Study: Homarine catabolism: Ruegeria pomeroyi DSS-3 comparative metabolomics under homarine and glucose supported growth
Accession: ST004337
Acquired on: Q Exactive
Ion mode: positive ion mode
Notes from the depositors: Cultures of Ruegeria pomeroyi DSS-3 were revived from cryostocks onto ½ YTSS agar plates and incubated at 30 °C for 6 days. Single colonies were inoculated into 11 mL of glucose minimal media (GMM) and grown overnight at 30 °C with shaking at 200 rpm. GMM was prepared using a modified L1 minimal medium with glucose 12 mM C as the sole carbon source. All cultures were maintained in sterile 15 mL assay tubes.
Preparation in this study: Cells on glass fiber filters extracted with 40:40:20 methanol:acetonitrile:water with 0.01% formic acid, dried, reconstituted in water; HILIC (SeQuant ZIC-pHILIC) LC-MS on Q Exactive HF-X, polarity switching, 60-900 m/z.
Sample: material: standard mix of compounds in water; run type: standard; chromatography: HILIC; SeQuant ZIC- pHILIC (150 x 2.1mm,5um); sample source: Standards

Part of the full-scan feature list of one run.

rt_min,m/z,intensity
24.64,173.9924,7.7e4
24.64,127.0753,2.6e4
24.64,150.0267,2.5e4
24.66,120.0238,1.5e5
24.66,194.0845,5.9e4
24.66,83.0152,5.7e4
24.66,94.5473,4.0e4
24.66,172.0967,2.9e4
24.66,314.0012,2.3e4
24.67,76.0763,7.9e4
24.67,134.0125,5.8e4
24.67,86.0735,3.7e4
24.67,183.1014,3.0e4
24.67,187.0564,2.9e4
24.67,96.0241,2.6e4
24.67,204.1237,2.1e4
24.69,157.9794,3.3e4
24.69,181.9388,2.8e4
24.69,136.9498,2.5e4
24.69,142.9963,2.2e4
24.69,84.0814,1.9e4
24.70,96.9577,7.5e4
24.70,171.1379,1.8e4
24.70,178.0229,1.7e4
24.72,227.0178,2.4e4
24.72,195.0877,2.2e4
24.73,328.9777,3.5e4
24.73,156.9826,2.4e4
24.73,123.9052,2.0e4
24.73,225.2071,1.9e4
24.75,259.1473,5.8e4
24.75,318.1118,4.1e4
24.75,159.0077,3.7e4
24.75,267.9764,2.9e4
24.75,167.1066,2.7e4
24.76,179.0606,7.9e4
24.76,272.1426,7.0e4
24.76,240.1422,2.9e4
24.76,152.1182,2.8e4
24.78,82.0269,2.7e4
24.78,150.9764,2.4e4
24.78,128.1072,2.3e4
24.78,199.1692,2.0e4
24.78,123.0919,1.7e4
24.79,112.0559,3.1e4
24.79,260.9118,2.0e4
24.81,187.0564,2.2e4
24.81,129.1217,2.1e4
24.82,158.1539,2.9e4
24.82,238.9881,2.5e4
24.82,202.0672,2.5e4
24.82,165.0636,2.4e4
24.82,314.9974,2.3e4
24.82,237.0009,2.3e4
24.82,112.1123,1.8e4
24.84,102.0666,1.1e5
24.84,176.1394,2.8e4
24.84,158.1288,2.7e4
24.84,143.9967,2.3e4
24.84,71.0498,1.9e4
24.84,137.9806,1.8e4
24.85,261.9461,3.4e4
24.85,73.5325,3.1e4
24.85,200.0339,2.8e4
24.85,83.5364,2.7e4
24.85,167.1067,2.1e4
24.85,178.1085,2.0e4
24.87,101.0265,9.9e4
24.87,138.0341,5.2e4
24.87,165.0509,3.8e4
24.87,331.0107,3.5e4
24.87,98.0798,2.7e4
24.87,76.0649,1.8e4
24.87,112.0397,1.8e4
24.87,283.9535,1.7e4
24.88,213.0984,5.1e4
24.88,171.1379,2.4e4
24.88,244.9345,2.2e4
24.90,177.0720,4.2e4
24.90,174.0009,3.8e4
24.90,152.1281,3.5e4
24.90,153.0328,3.1e4
24.90,123.9509,2.3e4
24.90,123.0999,2.2e4
24.90,109.0651,2.2e4
24.90,236.9530,2.1e4
24.90,202.0853,1.7e4
24.91,101.0255,1.0e5
24.91,136.0455,4.0e4
24.91,97.0080,2.8e4
24.91,143.0551,2.5e4
24.91,216.0114,1.7e4
24.93,179.9967,3.1e4
24.93,83.0380,3.0e4
24.93,172.1159,1.7e4
24.95,172.0967,1.9e4
